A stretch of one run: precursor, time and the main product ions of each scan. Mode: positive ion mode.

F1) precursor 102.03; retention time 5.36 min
moz = [79.0184, 88.0236, 97.0292]
abundance = [100, 72, 3]

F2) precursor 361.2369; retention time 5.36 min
moz = [361.2367, 297.2208, 343.2263, 315.2313, 325.2158, 269.1897, 279.2104, 121.1013, 255.2105, 119.0858, 241.1791, 253.1941, 173.1320, 145.1015, 171.1166, 147.1166, 133.1012, 95.0859, 109.1014, 227.1784, 239.1788, 159.1167]
abundance = [100, 74, 70, 68, 20, 16, 13, 6, 5, 4, 3, 3, 3, 3, 3, 3, 3, 3, 2, 2, 2, 2]

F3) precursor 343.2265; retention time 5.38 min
moz = [297.2209, 315.2314, 343.2292, 325.2162, 279.2104, 269.1897, 163.1481, 240.2317, 239.1784, 107.0858, 95.0859, 147.1165, 119.0854, 227.1799, 121.1014, 173.1320, 187.1483, 81.0705, 169.1010, 255.2107, 171.1166, 159.1167]
abundance = [100, 60, 29, 26, 21, 18, 13, 11, 8, 8, 7, 6, 6, 6, 4, 3, 3, 3, 3, 3, 3, 3]

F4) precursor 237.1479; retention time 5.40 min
moz = [177.1272, 95.0496, 159.1167, 121.0651, 93.0703, 133.1012, 135.1167, 237.1474, 119.0856, 131.0855, 91.0546, 107.0858, 117.0699, 95.0859, 135.0808, 105.0702, 111.0803, 109.0648, 79.0549, 97.0653, 85.0651, 81.0704]
abundance = [100, 74, 60, 37, 36, 35, 35, 32, 31, 27, 27, 25, 25, 23, 17, 15, 13, 12, 10, 10, 9, 8]

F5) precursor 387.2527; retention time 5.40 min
moz = [369.2419, 323.2365, 351.2313, 387.2520, 97.0651, 333.2208, 109.0650, 305.2254, 145.1010, 199.1479, 209.1323, 227.1431, 293.1897, 211.1479, 311.2007, 227.1784, 213.1632, 197.1320, 121.0647]
abundance = [100, 63, 29, 21, 11, 10, 7, 6, 5, 4, 4, 3, 3, 2, 2, 2, 2, 2, 2]

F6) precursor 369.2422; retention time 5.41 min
moz = [323.2364, 369.2418, 351.2314, 305.2258, 145.1010, 333.2206, 199.1479, 97.0651, 209.1324, 109.0650, 213.1634, 211.1475, 197.1324, 227.1433, 147.0806, 95.0860, 223.1480, 163.1117, 227.1786, 293.1898, 159.1170, 147.1163]
abundance = [100, 87, 31, 11, 11, 11, 10, 8, 7, 5, 5, 4, 4, 4, 4, 4, 4, 4, 4, 3, 3, 3]

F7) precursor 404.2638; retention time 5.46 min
moz = [369.2421, 387.2526, 323.2362, 351.2302, 189.1638, 249.1853, 267.1967, 327.2168, 207.1381, 147.1169, 89.0603, 333.2214, 96.1108, 97.0650, 327.1798, 253.2321, 78.0885, 81.0706]
abundance = [100, 68, 34, 16, 12, 10, 8, 6, 5, 5, 4, 3, 3, 3, 3, 3, 2, 2]

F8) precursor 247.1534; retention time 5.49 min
moz = [127.1117, 103.0392, 171.1376, 145.1222, 109.1012, 124.0865, 173.0210]
abundance = [100, 84, 81, 18, 17, 9, 4]

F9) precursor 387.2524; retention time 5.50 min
moz = [369.2420, 323.2364, 351.2312, 387.2530, 97.0651, 109.0650, 333.2206, 147.1168, 305.2250, 209.1315, 311.2003, 199.1481, 145.1010]
abundance = [100, 61, 28, 17, 9, 8, 7, 4, 4, 4, 4, 3, 3]

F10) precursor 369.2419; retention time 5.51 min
moz = [323.2364, 369.2418, 351.2310, 333.2204, 145.1010, 305.2254, 97.0639, 199.1481, 209.1319, 109.0637, 213.1633, 227.1783, 293.1887, 197.1333, 107.0845, 211.1467, 147.1154, 227.1417, 95.0847, 311.2000, 163.1101, 223.1470]
abundance = [100, 85, 34, 11, 10, 10, 8, 8, 7, 6, 5, 4, 4, 4, 3, 3, 3, 3, 3, 3, 3, 3]

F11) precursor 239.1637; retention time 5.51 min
moz = [95.0859, 161.1322, 89.0602, 121.1013, 179.1429, 135.1167, 133.0860, 239.1658, 93.0703, 119.0856, 107.0858, 109.1016, 105.0702, 81.0703, 123.0804, 79.0548, 137.0961, 133.1012, 221.1537, 95.0497, 125.0961, 137.1324]
abundance = [100, 81, 67, 65, 60, 56, 47, 36, 33, 31, 27, 26, 24, 24, 21, 21, 17, 16, 15, 15, 13, 7]

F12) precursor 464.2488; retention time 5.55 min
moz = [147.1166, 387.2005, 119.0856, 105.0701, 91.0546, 327.1800, 207.1376, 429.2995]
abundance = [100, 23, 11, 10, 8, 6, 5, 4]

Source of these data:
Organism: Homo sapiens
Instrument: Q Exactive
Material: feces
Method: Q Exactive
Dataset: AMG SeedGrant
Keywords: fecal, American gut, uk gut
